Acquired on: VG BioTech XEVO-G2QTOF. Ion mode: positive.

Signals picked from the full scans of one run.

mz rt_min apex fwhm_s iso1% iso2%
132.048 2.86 1.4e3 3 - -
324.096 2.86 1.5e3 2 - -
162.041 2.86 2.0e3 2 - -
395.016 2.86 7.4e2 3 - -
191.035 2.90 7.0e2 2 - -
425.086 3.02 7.2e2 1 - -
208.069 3.02 7.4e2 2 - -
225.078 3.02 2.3e3 2 - -
414.163 3.04 3.2e3 3 21 -
252.110 3.04 5.6e3 3 16 10
202.127 3.04 3.8e3 3 12 5
207.061 3.07 1.3e4 3 14 -
369.113 3.07 4.3e3 3 22 -
130.066 3.07 3.3e3 3 10 -
422.025 3.07 7.8e2 3 - -
209.056 3.07 6.6e2 3 - -
757.221 3.10 8.1e3 3 40 -
612.165 3.10 8.4e2 2 - -
611.165 3.10 2.2e3 2 28 -
759.222 3.10 7.1e2 3 31 -
353.133 3.18 6.8e2 2 - -
1137.300 3.21 1.4e3 4 - -
1138.300 3.22 9.2e2 2 - -
369.119 3.24 8.3e2 3 - -
1138.303 3.24 6.9e2 2 38 -
440.147 3.25 6.8e2 2 - -
741.226 3.25 8.3e3 3 41 11
433.113 3.26 3.0e3 2 26 8
434.113 3.26 7.4e2 1 - -
595.167 3.26 2.9e3 2 40 -
353.136 3.26 1.5e3 2 - -
207.066 3.26 1.7e3 3 15 -
186.957 3.26 7.0e2 8 - -
773.216 3.34 1.9e3 3 - -
386.121 3.36 1.1e3 1 - -
425.084 3.36 2.5e3 3 - -
607.154 3.36 8.0e2 1 43 -
440.042 3.36 8.3e2 2 - -
225.077 3.36 1.6e4 3 15 -
387.127 3.36 8.9e2 1 25 -
664.112 3.36 8.6e2 2 - -
325.111 3.36 7.2e2 1 - -
207.066 3.37 3.8e4 3 15 -
432.187 3.37 1.4e3 3 42 13
175.040 3.37 2.1e3 3 - -
607.149 3.37 8.4e2 1 71 -
426.089 3.37 6.7e2 1 - -
209.071 3.37 8.7e2 2 - -
441.048 3.38 9.0e2 3 14 -
404.155 3.38 1.1e3 3 - -
224.069 3.38 1.3e3 4 - -
440.038 3.38 9.6e2 2 - -
386.119 3.39 1.1e3 1 - -
386.124 3.40 8.4e2 2 - -
538.191 3.41 1.0e3 2 - -
207.139 3.42 1.2e3 2 - -
1257.353 3.42 8.3e2 3 - -
225.148 3.42 7.4e2 1 - -
189.128 3.43 8.3e2 2 - -
538.195 3.43 7.6e2 1 - -
193.126 3.43 1.3e3 2 - -
611.163 3.45 1.6e4 3 34 9
450.113 3.45 9.4e2 2 27 -
449.109 3.45 3.6e3 2 - -
209.156 3.46 9.6e2 2 - -
425.081 3.47 8.5e2 2 - -
432.186 3.48 7.0e2 2 - -
404.156 3.48 1.1e3 2 - -
237.070 3.50 4.6e3 3 16 8
399.122 3.50 3.6e3 3 - -
160.076 3.50 3.4e3 2 - -
400.127 3.50 6.9e2 3 - -
354.118 3.53 7.6e2 3 - -
233.084 3.54 9.2e2 2 - -
757.220 3.54 1.9e3 3 37 -
1344.353 3.54 6.3e3 4 50 -
209.154 3.55 1.1e3 2 - -
207.138 3.55 5.1e3 2 17 -
1346.359 3.55 1.3e3 2 - -
233.086 3.55 7.7e2 1 - -
191.143 3.56 7.5e2 2 14 -
1343.350 3.56 9.2e3 3 - -
425.157 3.56 1.1e3 2 - -
432.256 3.56 7.5e2 2 - -
699.135 3.56 7.2e2 3 - -
757.231 3.57 9.6e2 1 - -
809.250 3.59 1.3e3 2 - -
647.198 3.60 1.4e3 2 42 -
339.108 3.60 3.2e3 3 25 -
321.097 3.61 9.5e2 3 - -
186.956 3.62 8.2e2 3 - -
160.076 3.63 1.0e3 1 - -
207.066 3.63 2.5e3 3 - -
354.119 3.64 1.8e3 2 22 -
160.076 3.65 2.1e3 2 - -
191.143 3.65 7.7e2 3 - -
353.172 3.66 9.4e2 3 - -
597.171 3.67 9.7e2 3 - -
209.154 3.67 1.8e3 3 - -
237.185 3.67 7.2e2 1 - -
595.167 3.68 1.2e4 4 30 -
235.181 3.68 4.6e4 3 18 2
434.116 3.68 9.5e2 2 - -
433.114 3.69 2.8e3 3 - -
339.108 3.70 1.3e3 2 22 -
218.103 3.71 9.3e2 2 - -
172.097 3.71 2.7e3 3 15 -
449.109 3.71 2.3e3 3 38 -
625.178 3.74 3.0e3 3 - -
626.181 3.75 1.2e3 2 - -
443.293 3.75 7.0e2 1 23 -
443.299 3.75 1.2e3 2 26 -
361.092 3.78 8.2e2 2 - -
339.108 3.78 1.0e3 3 - -
207.139 3.85 1.2e3 2 14 -
799.343 3.86 7.7e2 2 40 -
186.957 3.91 8.5e2 12 - -
110.020 3.91 7.0e2 7 - -
579.172 3.97 5.8e3 3 - -
433.113 3.97 4.3e3 3 - -
580.174 3.97 1.7e3 3 45 -
976.246 3.97 2.5e3 5 38 -
434.117 3.98 1.1e3 3 - -
321.098 3.98 7.7e2 2 - -
975.243 3.98 5.0e3 5 - -
339.108 3.98 1.5e3 3 17 -
207.139 3.99 3.1e3 3 - -
206.052 3.99 6.9e2 3 - -
225.150 4.00 1.8e3 2 23 -
237.070 4.00 4.2e3 3 - -
399.122 4.00 2.4e3 2 - -
165.128 4.00 1.1e3 3 - -
205.044 4.00 9.6e2 2 - -
189.128 4.00 7.5e2 3 - -
208.142 4.00 6.6e2 2 - -
160.076 4.01 3.3e3 2 15 -
130.065 4.01 1.3e3 3 - -
186.957 4.06 8.0e2 9 - -
219.103 4.06 9.8e2 3 16 -
339.108 4.12 2.0e3 4 22 -
1377.367 4.14 6.7e2 2 - -
111.020 4.15 7.4e2 8 - -
158.962 4.16 2.0e3 40 - -
339.107 4.20 7.1e2 2 - -
110.020 4.21 8.2e2 2 - -
735.086 4.23 9.7e2 4 - -
719.125 4.23 7.4e2 1 51 -
1182.304 4.24 1.5e3 4 - -
358.112 4.24 1.4e3 2 23 -
340.079 4.24 5.7e3 4 - -
176.043 4.24 7.8e2 3 - -
225.077 4.24 5.0e3 3 15 -
325.055 4.24 1.2e3 1 - -
1075.166 4.24 1.1e3 3 - -
1183.302 4.24 7.1e2 2 - -
207.066 4.25 8.3e4 3 14 2
341.086 4.25 3.0e3 3 - -
323.077 4.25 2.9e3 3 19 -
681.166 4.25 7.7e2 1 - -
331.119 4.25 7.7e2 2 - -
226.078 4.25 7.6e2 2 - -
175.039 4.25 5.1e3 3 - -
517.134 4.25 1.6e3 3 - -
182.191 4.25 1.3e4 3 16 1
1181.300 4.25 2.5e3 4 - -
209.071 4.25 1.5e3 2 - -
379.043 4.26 2.9e3 3 - -
698.192 4.26 1.1e3 2 28 -
679.151 4.26 1.1e3 3 - -
383.114 4.26 9.8e2 3 - -
647.125 4.26 7.0e3 7 - -
209.072 4.26 1.4e3 2 11 -
648.128 4.27 2.7e3 4 26 -
469.182 4.28 1.4e3 3 - -
239.092 4.28 2.0e3 2 14 -
464.214 4.28 8.6e2 1 - -
436.181 4.29 9.9e2 3 - -
457.110 4.29 9.9e2 2 36 -
735.094 4.31 1.1e3 1 - -
380.044 4.32 7.6e2 2 - -
325.056 4.32 1.7e3 4 - -
735.083 4.32 1.1e3 3 - -
436.028 4.32 7.6e2 2 - -
359.117 4.32 7.0e2 3 - -
363.068 4.32 7.1e2 3 12 -
358.113 4.33 4.2e3 3 - -
435.022 4.33 7.6e2 1 - -
335.160 4.33 7.6e2 3 - -
339.072 4.33 7.9e2 5 - -
379.043 4.33 3.3e3 3 - -
435.027 4.34 8.7e2 2 - -
178.033 4.39 7.3e2 1 - -
178.036 4.41 2.4e3 2 - -
217.107 4.42 8.5e2 3 - -
114.037 4.43 1.2e3 2 - -
110.019 4.45 9.0e2 1 - -
335.062 4.45 7.0e2 2 - -
207.139 4.46 8.3e2 3 - -
335.059 4.47 6.7e2 1 - -
191.143 4.48 7.1e2 1 - -
186.957 4.49 8.6e2 9 - -
111.020 4.55 7.7e2 8 - -
207.065 4.56 8.7e2 5 - -
110.020 4.59 7.8e2 3 - -
647.125 4.63 7.8e2 4 - -
209.154 4.63 1.1e3 3 - -
191.144 4.63 1.0e3 3 - -
576.184 4.67 8.4e2 1 - -
465.097 4.67 1.4e3 2 - -
576.179 4.68 8.1e2 2 46 -
575.178 4.68 2.8e3 2 - -
186.957 4.69 7.6e2 6 - -
186.958 4.73 9.9e2 3 - -
186.958 4.74 9.3e2 1 - -
186.957 4.76 9.2e2 8 - -
110.022 4.81 6.9e2 1 - -
186.954 4.89 8.4e2 0 - -
369.118 4.93 5.0e3 3 17 4
351.108 4.93 8.3e2 2 - -
207.066 4.94 1.8e3 3 - -
202.126 4.96 1.1e3 2 19 -
191.143 5.04 1.4e3 3 - -
457.208 5.04 6.7e2 2 - -
186.957 5.19 1.0e3 26 8 -
236.114 5.30 9.8e2 3 - -
186.957 5.38 1.1e3 8 - -
179.107 5.46 7.2e2 2 - -
525.193 5.46 1.0e3 1 - -
161.096 5.46 7.6e2 2 - -
191.143 5.47 2.3e3 3 - -
543.207 5.48 2.6e3 3 29 9
525.196 5.48 1.9e3 3 30 -
559.203 5.57 8.2e2 2 - -
186.954 5.65 7.2e2 1 - -
130.966 5.72 8.9e2 4 - -
112.017 5.99 8.0e2 3 - -
112.016 6.06 7.2e2 1 - -
158.962 6.20 3.2e3 223 8 -
130.967 6.73 7.7e2 8 - -
228.197 7.07 7.7e2 7 21 -
112.020 7.20 9.4e2 1 - -
214.090 7.32 1.4e3 4 - -
214.091 7.36 7.3e2 1 - -
186.960 7.38 9.3e2 1 - -
186.957 7.41 1.4e3 73 9 -
288.290 7.48 7.9e2 3 - -
186.956 7.57 1.3e3 29 - -
149.023 7.76 7.1e2 2 - -
184.986 7.84 6.6e2 8 - -
110.020 7.86 2.0e3 47 - -
184.986 7.95 7.1e2 4 - -
184.986 8.25 7.7e2 6 - -
184.986 8.32 7.9e2 3 9 -
141.959 8.33 6.7e2 5 - -
182.985 8.57 7.2e2 5 - -
184.985 8.57 8.4e2 5 - -
110.020 8.59 2.3e3 65 - -
219.173 8.62 1.0e3 2 - -
219.175 8.66 1.5e3 5 - -
111.521 8.67 6.8e2 2 - -
186.957 8.88 9.9e2 5 - -
111.521 8.91 7.4e2 2 - -
354.282 8.96 8.3e2 1 19 -
354.287 8.96 7.9e2 1 - -
186.955 8.97 8.3e2 0 - -
186.954 8.99 6.6e2 1 - -
111.519 9.00 7.7e2 2 - -
186.958 9.00 8.4e2 3 - -
354.284 9.01 1.0e3 3 - -
184.986 9.05 8.9e2 13 - -
186.956 9.23 9.8e2 17 - -
184.985 9.26 1.0e3 9 - -
200.202 9.44 2.0e3 5 - -
186.956 9.45 7.2e2 1 - -
111.521 9.48 9.1e2 5 - -
186.957 9.48 6.7e2 8 - -
113.017 9.68 7.0e2 1 - -
186.957 9.70 7.6e2 7 - -
186.981 9.72 6.7e2 1 - -
204.138 9.81 1.1e3 4 - -
223.989 10.08 7.2e2 5 - -
158.960 10.08 8.2e2 1 - -
113.016 10.08 6.9e2 3 - -
158.962 10.18 9.1e2 9 - -
223.989 10.23 7.5e2 5 - -
259.191 10.25 8.7e2 2 - -
186.982 10.28 7.2e2 3 - -
182.963 10.29 7.7e2 4 - -
158.961 10.32 7.7e2 4 - -
184.986 10.33 1.4e3 26 - -
279.162 10.38 7.0e2 2 - -
205.086 10.41 7.4e2 1 - -
317.116 10.41 6.9e2 2 - -
205.089 10.42 7.1e2 1 - -
149.024 10.42 3.8e3 3 11 -
223.989 10.42 1.1e3 5 - -
279.159 10.42 1.1e3 1 - -
205.087 10.43 6.9e2 1 - -
279.161 10.43 9.1e2 2 - -
113.017 10.47 7.1e2 2 - -
195.994 10.52 7.4e2 7 - -
186.983 10.56 8.9e2 5 - -
112.520 10.62 7.0e2 3 - -
139.988 10.63 1.1e3 5 - -
223.990 10.63 1.7e3 12 - -
112.018 10.64 3.9e3 44 - -
111.521 10.64 1.2e3 7 - -
111.020 10.65 8.4e3 75 - -
113.017 10.65 6.7e2 7 - -
195.994 10.66 8.1e2 8 - -
184.986 10.66 1.7e3 18 - -
112.518 10.68 6.7e2 1 - -
182.963 10.68 1.3e3 8 - -
111.524 10.74 6.8e2 0 - -
639.285 10.90 1.3e3 3 - -
692.622 10.90 8.4e2 1 40 -
570.589 10.90 7.4e2 1 - -
111.117 10.91 1.7e3 2 10 -
338.346 10.91 6.6e2 1 - -
403.233 10.91 1.0e3 1 - -
199.171 10.91 1.9e3 2 - -
598.629 10.92 1.9e3 2 46 10
199.174 10.92 8.0e2 2 - -
199.169 10.93 7.5e2 1 14 -
639.290 10.93 7.2e2 2 - -
144.984 10.93 7.8e2 1 - -
606.250 10.94 7.0e2 2 - -
607.256 10.94 1.9e3 2 42 12
149.024 10.95 2.3e3 9 - -
338.341 10.95 9.0e2 3 - -
627.665 10.96 7.5e2 2 20 -
702.539 10.96 7.1e2 2 - -
626.661 10.96 1.2e3 3 - -
196.065 10.96 7.9e2 7 - -
228.233 10.97 9.1e2 1 - -
279.095 10.98 1.0e3 7 - -
391.284 10.98 8.5e2 6 - -
281.268 10.98 2.0e3 2 - -
263.238 10.99 3.2e3 1 21 -
245.228 10.99 1.5e3 1 18 -
171.150 10.99 1.3e3 11 - -
280.265 10.99 8.8e3 1 - -
279.161 10.99 7.0e2 3 - -
512.416 11.00 1.2e3 1 31 -
251.048 11.00 7.2e2 1 - -
746.567 11.01 1.1e3 2 - -
338.344 11.01 9.1e2 4 - -
438.384 11.01 8.9e2 1 - -
468.390 11.01 1.6e3 1 - -
424.363 11.01 1.1e3 2 - -
702.539 11.02 1.9e3 7 - -
363.312 11.02 1.7e3 1 18 -
424.368 11.02 1.3e3 1 - -
279.097 11.02 9.4e2 2 31 -
319.286 11.02 1.2e3 2 21 -
174.129 11.02 7.6e2 5 - -
703.544 11.02 8.1e2 1 - -
187.127 11.03 7.3e2 2 - -
170.097 11.03 1.1e3 9 - -
101.071 11.03 1.3e3 13 - -
354.286 11.03 9.4e2 4 - -
658.513 11.04 2.2e3 6 38 -
352.323 11.04 1.3e3 2 - -
452.387 11.04 7.0e2 1 - -
614.486 11.05 2.8e3 4 - -
571.462 11.06 1.1e3 6 22 -
615.490 11.06 1.1e3 4 - -
483.406 11.06 8.5e2 1 - -
615.483 11.06 7.2e2 1 - -
570.460 11.06 3.6e3 6 - -
146.981 11.06 9.2e2 8 - -
526.433 11.07 3.6e3 7 - -
482.406 11.07 3.1e3 6 - -
219.174 11.07 8.7e2 2 - -
438.380 11.07 1.9e3 7 37 -
527.436 11.07 1.3e3 4 - -
483.412 11.07 9.6e2 2 - -
655.275 11.07 7.4e2 1 45 -
465.377 11.07 6.7e2 2 30 -
377.327 11.08 1.8e3 3 - -
219.178 11.08 7.5e2 1 23 -
794.258 11.08 1.5e3 1 - -
421.353 11.08 1.2e3 7 39 -
438.373 11.08 1.4e3 1 - -
333.301 11.08 1.0e3 4 29 -
394.354 11.08 8.6e2 3 - -
399.316 11.08 7.9e2 1 - -
144.983 11.09 1.5e3 17 7 -
793.246 11.09 7.3e3 2 57 17
693.181 11.10 7.2e2 1 30 -
658.511 11.10 1.8e3 2 - -
333.297 11.12 7.0e2 1 - -
635.416 11.12 7.7e2 3 36 -
547.362 11.13 8.8e2 3 - -
443.335 11.14 1.2e3 5 - -
399.310 11.14 1.2e3 3 - -
487.362 11.14 8.3e2 7 - -
503.335 11.14 8.4e2 3 - -
547.369 11.14 8.4e2 1 - -
415.284 11.15 8.1e2 3 - -
